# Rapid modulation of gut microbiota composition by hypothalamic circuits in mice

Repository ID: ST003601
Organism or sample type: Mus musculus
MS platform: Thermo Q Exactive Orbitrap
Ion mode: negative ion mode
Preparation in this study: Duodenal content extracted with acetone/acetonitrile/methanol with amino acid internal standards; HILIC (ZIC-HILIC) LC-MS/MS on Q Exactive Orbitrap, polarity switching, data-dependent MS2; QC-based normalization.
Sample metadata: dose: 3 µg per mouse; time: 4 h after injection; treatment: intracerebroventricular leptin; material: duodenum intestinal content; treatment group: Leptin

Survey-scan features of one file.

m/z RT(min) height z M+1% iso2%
158.0580 31.69 1.8e4 - - -
115.0050 31.74 9.9e4 - - -
166.0552 31.74 3.6e4 - - -
212.9800 31.74 3.4e4 - - -
204.9741 31.74 3.2e4 - - -
128.9955 31.74 2.7e4 - - -
213.0002 31.74 2.4e4 - - -
94.0166 31.79 2.8e4 - - -
219.0147 31.79 2.3e4 - - -
183.0573 31.85 5.5e4 - - -
121.0419 31.85 3.8e4 - - -
146.9731 31.90 6.4e4 - - -
182.9246 31.90 4.8e4 - - -
182.9673 31.90 2.3e4 - - -
91.0016 31.96 6.5e5 - - -
149.9893 31.96 4.6e4 - - -
247.9887 31.96 2.3e4 - - -
182.9828 32.01 4.4e5 - - -
191.8592 32.01 3.5e4 - - -
228.9038 32.01 2.7e4 - - -
156.0319 32.01 1.5e4 - - -
112.9827 32.06 7.3e4 - - -
146.9605 32.06 5.6e4 - - -
103.0410 32.06 3.0e4 - - -
112.0054 32.06 2.2e4 - - -
73.0296 32.12 3.4e4 - - -
112.8973 32.12 3.1e4 - - -
106.0422 32.12 2.6e4 - - -
82.9723 32.17 3.9e5 - - -
90.9806 32.17 1.3e5 - - -
278.8571 32.17 3.8e4 - - -
197.0438 32.17 2.7e4 - - -
193.0875 32.17 2.6e4 - - -
133.9966 32.17 2.4e4 - - -
66.0097 32.22 4.5e5 1 3 -
229.0053 32.22 2.0e5 - - -
183.0052 32.22 1.6e5 - - -
91.0272 32.22 1.5e5 - - -
121.9525 32.22 2.6e4 - - -
256.8218 32.22 2.3e4 - - -
140.9872 32.28 7.1e4 - - -
219.8462 32.28 2.5e4 - - -
204.9326 32.28 2.4e4 - - -
247.8929 32.28 2.3e4 - - -
112.9556 32.28 2.1e4 - - -
193.0365 32.33 2.4e4 - - -
91.0099 32.44 1.2e5 - - -
327.2329 32.44 2.2e4 - - -
61.9900 32.49 6.5e4 - - -
90.9891 32.49 2.8e4 - - -
189.0778 32.49 2.5e4 - - -
120.9291 32.49 2.1e4 - - -
183.0181 32.55 3.0e4 - - -
184.9853 32.55 2.3e4 - - -
182.9582 32.55 2.3e4 - - -
266.1506 32.55 2.3e4 - - -
273.0753 32.55 2.2e4 - - -
128.0366 32.60 6.8e5 - - -
66.0097 32.60 4.4e5 - - -
91.0272 32.60 1.5e5 - - -
766.5411 32.60 2.5e4 - - -
137.0003 32.65 7.6e4 - - -
113.0190 32.65 2.0e4 - - -
175.0624 32.65 2.0e4 - - -
140.9873 32.76 1.0e5 - - -
